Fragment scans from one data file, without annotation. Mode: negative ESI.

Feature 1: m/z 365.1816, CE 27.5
55.0176[0.02]
59.0125[0.86]
71.0125[0.19]
72.9918[0.02]
73.0282[0.26]
83.0127[0.05]
85.0282[0.13]
87.0076[0.02]
89.0231[0.07]
95.0128[0.02]
99.0077[0.04]
101.0233[0.22]
111.0076[0.02]
113.0234[0.10]
119.0336[0.03]
142.0653[0.06]
161.0445[0.06]
186.0555[0.03]
203.1283[0.02]
305.1604[0.07]
347.1714[0.08]
365.1816[1.00]

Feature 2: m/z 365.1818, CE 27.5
59.0125[1.00]
71.0124[0.03]
80.9639[0.10]
109.0284[0.02]
135.0444[0.03]
283.0964[0.02]

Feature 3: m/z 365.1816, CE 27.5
55.0176[0.02]
59.0125[0.86]
71.0125[0.17]
73.0282[0.19]
83.0126[0.05]
85.0283[0.10]
89.0232[0.05]
99.0076[0.04]
101.0233[0.17]
113.0232[0.06]
119.0338[0.02]
142.0651[0.03]
161.0446[0.05]
305.1605[0.04]
347.1716[0.06]
365.1815[1.00]

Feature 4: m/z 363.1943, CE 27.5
59.0124[1.00]
96.9589[0.59]
135.1647[0.24]
171.1006[0.33]
193.0852[0.38]
197.1095[0.25]
213.1141[0.29]
327.2157[0.91]

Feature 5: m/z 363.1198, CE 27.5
59.0125[0.85]
70.0101[0.06]
71.0126[0.12]
73.0282[0.06]
82.0286[0.30]
83.0125[0.05]
89.0232[0.04]
101.0235[0.06]
136.0394[0.27]
164.0346[0.40]
182.0449[0.05]
194.0452[0.22]
195.0531[0.06]
196.0609[0.27]
244.0977[0.07]
245.0926[0.04]
287.1037[1.00]
288.1077[0.07]
303.1443[0.05]
303.2171[0.05]
321.1566[0.07]
331.0933[0.28]

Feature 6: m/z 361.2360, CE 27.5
59.0125[0.26]
279.2328[1.00]
280.2367[0.09]
361.2352[0.16]

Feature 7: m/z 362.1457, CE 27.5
59.0125[1.00]
60.0157[0.04]
71.0126[0.14]
72.9914[0.02]
73.0282[0.05]
85.0284[0.04]
89.0231[0.07]
101.0233[0.08]
113.0233[0.05]
119.0341[0.03]
133.0322[0.02]
140.0708[0.62]
161.0450[0.03]
183.1012[0.04]
191.0554[0.03]
242.2661[0.02]
302.1270[0.02]

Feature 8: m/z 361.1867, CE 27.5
59.0125[1.00]
71.0125[0.22]
73.0282[0.06]
83.0125[0.03]
85.0282[0.08]
89.0232[0.14]
101.0232[0.16]
113.0233[0.09]
119.0339[0.05]
161.0446[0.08]
301.1658[0.05]
319.1759[0.39]
320.1796[0.03]

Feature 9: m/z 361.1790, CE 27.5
59.0125[0.96]
94.1109[0.32]
96.9590[0.36]
120.9282[0.24]
269.8808[0.29]
325.2025[1.00]

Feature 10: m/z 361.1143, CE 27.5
59.0125[1.00]
71.0125[0.15]
73.0281[0.05]
85.0283[0.05]
87.0073[0.02]
89.0231[0.07]
93.0337[0.02]
101.0232[0.10]
113.0234[0.08]
119.0341[0.04]
119.0489[0.02]
119.0855[0.03]
135.0440[0.04]
137.0957[0.02]
139.0748[0.02]
140.0708[0.21]
151.0762[0.02]
161.0458[0.03]
173.0437[0.03]
181.0859[0.03]
191.0552[0.04]
199.0964[0.06]

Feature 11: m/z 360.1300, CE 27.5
59.0125[0.06]
123.0316[0.05]
138.0551[1.00]
139.0584[0.04]

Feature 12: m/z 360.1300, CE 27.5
59.0126[0.05]
123.0315[0.04]
138.0551[1.00]
139.0582[0.03]

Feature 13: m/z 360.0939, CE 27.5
59.0125[0.35]
71.0126[0.04]
85.0283[0.03]
89.0235[0.02]
101.0233[0.02]
108.0205[0.07]
138.0188[1.00]
139.0222[0.04]
173.0450[0.02]
191.0562[0.05]
300.2182[0.03]

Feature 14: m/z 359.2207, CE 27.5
59.0125[0.24]
185.1175[0.02]
277.2172[1.00]
278.2201[0.08]
359.2198[0.13]

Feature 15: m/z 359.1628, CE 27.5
59.0125[0.84]
69.8946[0.26]
81.0335[0.33]
86.9422[0.22]
96.9590[1.00]
108.0208[0.35]
121.0645[0.24]
169.8654[0.22]
171.1021[0.32]
187.0975[0.27]
199.1336[0.95]
217.0019[0.43]
217.1077[0.75]
251.1292[0.57]
305.1768[0.80]

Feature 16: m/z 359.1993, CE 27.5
59.0125[0.12]
77.9492[0.06]
128.0125[0.05]
149.0258[0.09]
150.0849[0.06]
217.0002[0.05]
223.2060[1.00]
224.2083[0.08]
229.2105[0.07]
267.1964[0.69]
285.2074[0.99]
286.2104[0.11]

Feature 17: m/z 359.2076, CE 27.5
59.0125[0.15]
71.0126[0.16]
71.0490[0.09]
81.0333[0.30]
93.0697[0.07]
99.0440[0.55]
135.0442[0.14]
148.0518[0.06]
151.0755[0.18]
153.0548[0.08]
161.0599[0.44]
165.0551[0.10]
169.0860[0.06]
171.1018[1.00]
179.0705[0.22]
193.0865[0.10]
201.1126[0.58]
213.1129[0.09]
271.1556[0.06]
305.1759[0.21]
323.1859[0.07]
359.2042[0.09]

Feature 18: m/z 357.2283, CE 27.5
57.0331[0.04]
59.0124[0.03]
69.0332[0.03]
83.0489[0.04]
84.0203[0.06]
87.0439[0.04]
95.0492[0.04]
97.0648[0.08]
125.0960[0.05]
135.0809[0.05]
171.1019[0.46]
193.1229[0.09]
195.1396[0.05]
201.1123[0.08]
211.1332[0.03]
225.1489[0.12]
237.1490[0.03]
243.1597[0.07]
251.1653[0.04]
269.1757[0.08]
289.1808[0.06]
357.2277[1.00]

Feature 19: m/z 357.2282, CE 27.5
83.0490[0.08]
84.0205[0.10]
87.0439[0.06]
95.0490[0.06]
123.0442[0.08]
123.0804[0.06]
125.0960[0.10]
127.1118[0.05]
135.0441[0.05]
135.0806[0.07]
171.1018[0.97]
193.1222[0.09]
201.1125[0.25]
211.1330[0.05]
225.1488[0.08]
237.1494[0.04]
243.1599[0.06]
251.1650[0.05]
269.1757[0.15]
289.1805[0.10]
339.2179[0.05]
357.2278[1.00]

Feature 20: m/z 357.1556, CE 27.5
57.0333[0.04]
59.0125[1.00]
71.0125[0.68]
72.9916[0.05]
73.0282[0.09]
83.0127[0.04]
85.0283[0.18]
87.0077[0.03]
89.0232[0.45]
93.0334[0.07]
95.0127[0.05]
99.0076[0.04]
101.0232[0.37]
113.0233[0.24]
119.0339[0.19]
143.0342[0.04]
151.0392[0.04]
161.0446[0.14]
177.0914[0.12]
183.1020[0.08]
195.1025[0.04]
357.1605[0.04]

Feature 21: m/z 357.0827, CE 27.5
59.0125[0.08]
85.0281[0.04]
95.0125[0.02]
108.0206[1.00]
109.0286[0.37]
123.0076[0.02]
123.0445[0.02]
135.0442[0.15]
151.0390[0.05]
152.0106[0.64]
153.0185[0.29]
195.0655[0.02]
315.0726[0.02]
357.0826[0.86]

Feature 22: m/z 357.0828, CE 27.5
59.0126[0.07]
71.0124[0.05]
75.0074[0.04]
85.0283[0.06]
89.0229[0.03]
101.0229[0.03]
108.0206[1.00]
109.0286[0.36]
123.0438[0.05]
151.0386[0.03]
152.0106[0.63]
153.0185[0.37]
153.0536[0.02]
357.0815[0.81]

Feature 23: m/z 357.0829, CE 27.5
59.0125[0.06]
65.0383[0.07]
67.0176[0.03]
74.0234[0.02]
98.0236[0.02]
109.0284[1.00]
110.0318[0.03]
135.0078[0.05]
153.0184[0.60]
183.1012[0.03]
357.0825[0.09]

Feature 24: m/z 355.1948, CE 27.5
57.0332[0.05]
59.0125[0.03]
107.0491[0.02]
121.0649[0.03]
123.0443[0.07]
123.0804[0.15]
135.0440[0.07]
139.1120[0.07]
142.0261[0.02]
149.0598[0.04]
155.1432[0.04]
171.1018[0.17]
183.0114[0.03]
199.1335[0.30]
201.1122[0.04]
221.1177[0.04]
245.1906[0.09]
289.1809[0.75]
290.1852[0.07]
307.1914[1.00]
308.1936[0.10]
355.1940[0.10]

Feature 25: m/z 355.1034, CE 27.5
59.0125[1.00]
71.0125[0.25]
73.0282[0.09]
85.0283[0.12]
87.0074[0.05]
93.0333[0.10]
95.0123[0.05]
101.0232[0.16]
113.0231[0.11]
121.0283[0.05]
135.0442[0.11]
150.0315[0.19]
151.0389[0.28]
173.0449[0.14]
179.0351[0.05]
191.0555[0.29]
192.0579[0.07]
269.1042[0.09]
311.1039[0.05]
313.0895[0.06]
327.0978[0.08]
355.1019[0.05]

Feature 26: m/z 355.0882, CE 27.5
59.0125[0.43]
71.0126[0.69]
72.9919[0.44]
73.0282[0.40]
75.0075[0.08]
85.0283[0.57]
87.0076[0.17]
89.0232[0.25]
95.0126[0.10]
99.0076[0.14]
101.0232[0.40]
113.0233[0.85]
115.0025[0.07]
119.0337[0.08]
129.0184[0.23]
131.0340[0.44]
157.0134[0.14]
161.0449[0.15]
175.0240[0.40]
221.0663[0.09]
265.0564[1.00]
355.0852[0.20]

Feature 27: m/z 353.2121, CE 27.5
163.1120[1.00]
164.1153[0.06]
177.0913[0.74]
178.0948[0.05]
353.2120[0.97]

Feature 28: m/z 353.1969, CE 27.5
55.0177[0.06]
57.0332[0.45]
59.0125[0.16]
71.0126[0.66]
73.0282[0.08]
83.0127[0.09]
85.0283[0.85]
87.0075[0.06]
95.0127[0.23]
99.0076[0.06]
101.0231[0.05]
112.0155[0.15]
113.0234[1.00]
123.0806[0.11]
137.0963[0.21]
143.0338[0.05]
149.0962[0.12]
165.1277[0.07]
191.0556[0.15]
209.1542[0.95]
305.1748[0.08]
353.1970[0.53]

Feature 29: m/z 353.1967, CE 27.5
59.0125[0.12]
93.0334[0.11]
97.0648[0.10]
107.0490[0.11]
121.0647[0.12]
123.0803[0.18]
125.0961[0.76]
133.0649[0.42]
135.0443[0.21]
151.0757[0.21]
171.1016[0.12]
173.0446[0.17]
179.0339[0.18]
183.1021[0.16]
187.0973[0.09]
191.0554[0.78]
213.1125[0.12]
285.1496[0.31]
303.1601[1.00]
320.1638[0.18]
335.1866[0.29]
353.1964[0.12]

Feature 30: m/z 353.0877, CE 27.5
85.0282[0.05]
93.0333[0.02]
135.0443[0.03]
161.0236[0.02]
173.0449[0.03]
179.0342[0.03]
191.0555[1.00]
192.0588[0.04]

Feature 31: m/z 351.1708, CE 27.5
59.0125[0.46]
61.0548[0.03]
75.0075[0.11]
96.9590[0.13]
121.1011[0.08]
126.1484[0.03]
133.0284[0.06]
171.1021[0.20]
221.1350[0.03]
226.0195[0.03]
273.1862[0.05]
275.2021[0.20]
275.8302[0.03]
276.2057[0.03]
291.1966[0.10]
293.2118[0.25]
294.2144[0.04]
351.1709[1.00]

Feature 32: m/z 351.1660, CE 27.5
59.0125[1.00]
67.0175[0.04]
71.0125[0.06]
85.0282[0.05]
87.0075[0.07]
93.0333[0.22]
95.0491[0.02]
105.0333[0.07]
109.0283[0.08]
111.0440[0.05]
123.0438[0.04]
133.0285[0.46]
135.0441[0.14]
149.0236[0.02]
150.0308[0.03]
155.0340[0.03]
161.0237[0.03]
173.0447[0.30]
177.0184[0.14]
179.0339[0.06]
191.0555[0.43]
215.0556[0.16]

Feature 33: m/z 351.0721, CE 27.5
59.0125[0.13]
67.0176[0.08]
85.0282[0.08]
87.0075[0.13]
93.0333[0.49]
95.0491[0.05]
105.0334[0.16]
107.0491[0.05]
109.0284[0.22]
111.0440[0.10]
123.0442[0.11]
133.0285[1.00]
135.0442[0.35]
150.0311[0.11]
173.0447[0.55]
177.0185[0.38]
179.0342[0.11]
191.0555[0.61]
215.0555[0.44]
291.1959[0.05]
307.0825[0.07]
351.0725[0.18]

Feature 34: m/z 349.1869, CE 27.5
57.0332[0.05]
58.0047[0.05]
59.0125[1.00]
71.0126[0.86]
72.9918[0.06]
73.0282[0.11]
79.9383[0.05]
83.0124[0.06]
85.0283[0.24]
87.0076[0.05]
89.0232[0.76]
95.0126[0.08]
99.0076[0.04]
101.0232[0.56]
113.0234[0.36]
119.0339[0.36]
131.0340[0.04]
143.0340[0.07]
161.0447[0.22]
179.0549[0.12]
187.1331[0.14]
349.1869[0.54]

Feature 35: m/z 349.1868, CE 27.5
55.0176[0.05]
57.0331[0.06]
59.0125[0.95]
71.0126[1.00]
72.9919[0.05]
73.0282[0.22]
83.0126[0.11]
85.0283[0.35]
87.0076[0.06]
89.0231[0.51]
95.0126[0.08]
99.0078[0.12]
101.0232[0.64]
102.0265[0.04]
113.0233[0.37]
119.0337[0.23]
143.0341[0.06]
159.0296[0.04]
161.0448[0.31]
169.0860[0.04]
187.1328[0.10]
349.1866[0.29]

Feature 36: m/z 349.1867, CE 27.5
59.0125[1.00]
71.0125[0.17]
73.0282[0.05]
83.0125[0.02]
85.0283[0.08]
89.0232[0.03]
99.0074[0.03]
101.0233[0.11]
113.0233[0.07]
145.1226[0.02]
161.0447[0.11]
307.1763[0.15]

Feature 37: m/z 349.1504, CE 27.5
57.0333[0.02]
59.0125[1.00]
71.0126[0.18]
73.0282[0.09]
83.0125[0.03]
85.0282[0.07]
89.0232[0.08]
101.0232[0.12]
113.0234[0.07]
119.0340[0.03]
134.0350[0.03]
161.0446[0.05]
187.1335[0.02]

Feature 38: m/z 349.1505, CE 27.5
57.0332[0.02]
58.0046[0.02]
59.0125[1.00]
71.0125[0.32]
72.9919[0.02]
73.0283[0.06]
83.0126[0.02]
85.0283[0.06]
89.0232[0.23]
101.0232[0.20]
113.0233[0.12]
119.0341[0.11]
138.0553[0.02]
161.0446[0.05]
166.0501[0.02]
179.0552[0.02]
187.1329[0.02]
305.1151[0.02]
307.1407[0.03]
349.1505[0.08]

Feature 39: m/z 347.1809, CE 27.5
71.0125[0.09]
145.1010[0.08]
163.1828[0.08]
209.0567[0.22]
234.2279[0.10]
238.0608[0.73]
239.0690[0.66]
249.0232[0.08]
270.0519[0.09]
302.8477[0.09]
309.2061[1.00]
341.1464[0.10]

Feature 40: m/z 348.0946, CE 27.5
59.0125[0.11]
71.0126[0.10]
79.9383[1.00]
85.0282[0.04]
89.0232[0.07]
101.0233[0.06]
113.0233[0.05]
119.0340[0.04]
161.0448[0.03]
240.1069[0.03]
252.1062[0.02]
267.1479[0.03]
268.1548[0.02]
299.1379[0.04]
348.0943[0.27]

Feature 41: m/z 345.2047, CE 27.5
59.0125[0.29]
263.2016[1.00]
264.2047[0.09]
345.2041[0.14]

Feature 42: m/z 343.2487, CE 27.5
121.1012[0.11]
127.1118[0.03]
137.0960[0.03]
139.1121[0.03]
171.1018[0.70]
172.1053[0.02]
293.2133[0.02]
343.2488[1.00]

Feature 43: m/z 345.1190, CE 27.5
59.0125[0.97]
71.0125[0.03]
123.0442[1.00]
124.0481[0.03]
139.0027[0.03]
161.0448[0.05]

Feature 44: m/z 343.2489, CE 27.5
70.0083[0.01]
70.0125[0.03]
83.0493[0.01]
99.0804[0.02]
121.1012[0.08]
127.1118[0.02]
137.0961[0.02]
139.1116[0.03]
171.1018[0.51]
172.1053[0.03]
193.1227[0.05]
225.1492[0.07]
243.1592[0.03]
293.2125[0.04]
343.2488[1.00]

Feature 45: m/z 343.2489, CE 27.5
57.0332[0.01]
83.0491[0.01]
99.0804[0.05]
121.1012[0.07]
125.0959[0.02]
127.1121[0.01]
137.0959[0.02]
171.1020[0.46]
172.1053[0.02]
193.1227[0.07]
211.1327[0.01]
225.1491[0.12]
243.1607[0.04]
293.2121[0.03]
343.2488[1.00]

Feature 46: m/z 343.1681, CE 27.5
59.0125[0.99]
71.0127[0.77]
121.0286[0.71]
131.1652[0.34]
171.1018[1.00]
187.0962[0.51]
228.2565[0.37]
307.1911[0.62]

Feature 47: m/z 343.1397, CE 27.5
59.0125[1.00]
71.0126[0.08]
73.0285[0.02]
83.0128[0.03]
85.0281[0.05]
89.0234[0.07]
93.0336[0.02]
109.0284[0.02]
113.0233[0.04]
119.0342[0.02]
144.0446[0.04]
160.0901[0.02]
165.0189[0.02]
187.0974[0.02]
203.0580[0.05]
207.8198[0.02]

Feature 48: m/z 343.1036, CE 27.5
59.0125[0.14]
71.0126[0.05]
73.0284[0.04]
101.0234[0.04]
113.0235[0.02]
121.0289[0.04]
122.0364[0.12]
123.0080[0.02]
123.0446[0.03]
135.0444[0.08]
136.0521[0.69]
137.0607[0.06]
139.0392[0.03]
140.0709[0.09]
163.0395[0.04]
179.0345[0.03]
179.0708[0.02]
180.0421[1.00]
181.0499[0.27]
181.0863[0.19]
193.0501[0.02]
343.1033[0.52]

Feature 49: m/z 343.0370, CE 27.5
59.0125[0.68]
70.0402[0.04]
70.0442[0.03]
157.0347[0.03]
159.0140[0.05]
201.0248[1.00]
202.0262[0.08]

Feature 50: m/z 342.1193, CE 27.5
59.0125[0.63]
68.0128[0.02]
71.0126[0.06]
89.0232[0.05]
101.0232[0.02]
113.0233[0.02]
123.0315[0.06]
135.0448[0.03]
138.0551[1.00]
139.0388[0.02]
139.0583[0.03]
163.0394[0.04]
179.0342[0.03]
179.0573[0.02]
180.0660[0.03]
181.0500[0.05]
181.0869[0.03]
192.0661[0.04]
282.0983[0.14]
300.1089[0.06]
342.1169[0.05]

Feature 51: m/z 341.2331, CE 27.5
70.0290[0.03]
84.0204[0.24]
97.0283[0.09]
99.0440[0.06]
119.0855[0.02]
127.1116[0.02]
135.0806[0.02]
137.0960[0.02]
171.1018[0.71]
172.1049[0.03]
225.1494[0.02]
291.1969[0.03]
341.2331[1.00]

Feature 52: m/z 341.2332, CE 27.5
59.0125[0.27]
69.0333[0.09]
71.0125[0.18]
89.0231[0.18]
101.0234[0.10]
107.0492[0.08]
109.0284[0.26]
119.0341[0.08]
119.0854[0.12]
127.1118[0.16]
137.0962[0.43]
151.0391[0.31]
163.0393[0.08]
171.1018[1.00]
177.0913[0.15]
189.0915[0.16]
201.1126[0.55]
205.0865[0.07]
213.1119[0.11]
291.1972[0.10]
309.2066[0.16]
341.2333[0.80]

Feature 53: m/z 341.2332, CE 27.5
69.0331[0.01]
83.0492[0.01]
84.0203[0.17]
97.0283[0.10]
97.0646[0.03]
99.0441[0.05]
111.0801[0.01]
125.0959[0.01]
127.1115[0.02]
135.0804[0.02]
137.0966[0.02]
171.1018[0.60]
172.1059[0.02]
193.1227[0.04]
211.1336[0.01]
225.1494[0.06]
243.1604[0.02]
253.1447[0.02]
291.1963[0.07]
341.2331[1.00]

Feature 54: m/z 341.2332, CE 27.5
69.0331[0.01]
70.9162[0.02]
84.0204[0.23]
97.0283[0.13]
99.0438[0.05]
119.0856[0.04]
125.0960[0.02]
127.1118[0.02]
135.0442[0.08]
135.0803[0.02]
137.0959[0.02]
171.1019[0.67]
172.1051[0.03]
239.1281[0.02]
291.1950[0.04]
341.2332[1.00]

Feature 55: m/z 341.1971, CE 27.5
59.0126[0.16]
71.0125[0.13]
71.0490[0.19]
81.0333[0.47]
83.0490[0.37]
89.0231[0.09]
93.0334[0.27]
109.0646[0.11]
111.0441[0.83]
123.0442[0.14]
125.0961[0.10]
127.1117[0.07]
139.0755[0.07]
151.0755[0.50]
169.0862[0.25]
171.1019[1.00]
201.1126[0.29]
213.1127[0.22]
251.1281[0.08]
287.1662[0.08]
305.1757[0.07]
341.1964[0.09]

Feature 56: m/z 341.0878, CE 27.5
59.0125[0.10]
69.9598[0.04]
71.0126[0.09]
89.0232[0.08]
101.0234[0.04]
113.0231[0.03]
119.0338[0.02]
134.0363[0.03]
135.0442[1.00]
136.0476[0.03]
137.0234[0.03]

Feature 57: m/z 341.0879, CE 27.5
59.0125[0.10]
65.0384[0.04]
67.0177[0.02]
70.0182[0.02]
71.0126[0.08]
89.0232[0.09]
93.0333[0.06]
101.0233[0.04]
107.0489[0.03]
109.0284[0.14]
113.0233[0.03]
119.0338[0.03]
134.0363[0.02]
135.0441[1.00]
136.0476[0.03]
137.0234[0.77]
138.0268[0.03]
151.0026[0.05]
179.0343[0.14]
179.0552[0.02]
179.0707[0.03]
341.0851[0.09]

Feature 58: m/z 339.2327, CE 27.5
163.1120[1.00]
164.1153[0.06]
339.2327[0.38]

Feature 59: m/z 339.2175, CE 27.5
71.0489[0.37]
81.0334[0.03]
109.0647[0.04]
119.0494[0.06]
123.0803[0.03]
125.0961[0.04]
127.1117[0.02]
137.0235[0.03]
151.1117[0.04]
167.1069[0.05]
171.1018[1.00]
172.1051[0.04]
233.1549[0.03]
249.1499[0.04]
279.1596[0.02]
289.1811[0.03]
303.1599[0.03]
306.1835[0.04]
321.1714[0.05]
321.2067[0.43]
322.2111[0.05]
339.2180[0.03]

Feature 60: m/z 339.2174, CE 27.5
57.0333[0.23]
59.0125[0.11]
111.0804[1.00]
123.0804[0.24]
125.0961[0.75]
137.0965[0.19]
139.1117[0.10]
151.1121[0.10]
153.0913[0.42]
155.1069[0.97]
164.0835[0.15]
165.0912[0.38]
167.1072[0.10]
171.1017[0.12]
177.0916[0.11]
183.1019[0.66]
195.1021[0.62]
215.1286[0.27]
217.1075[0.20]
227.1284[0.69]
321.2062[0.23]
339.2173[0.12]

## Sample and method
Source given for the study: Morus alba
Instrument: Q Exactive
Data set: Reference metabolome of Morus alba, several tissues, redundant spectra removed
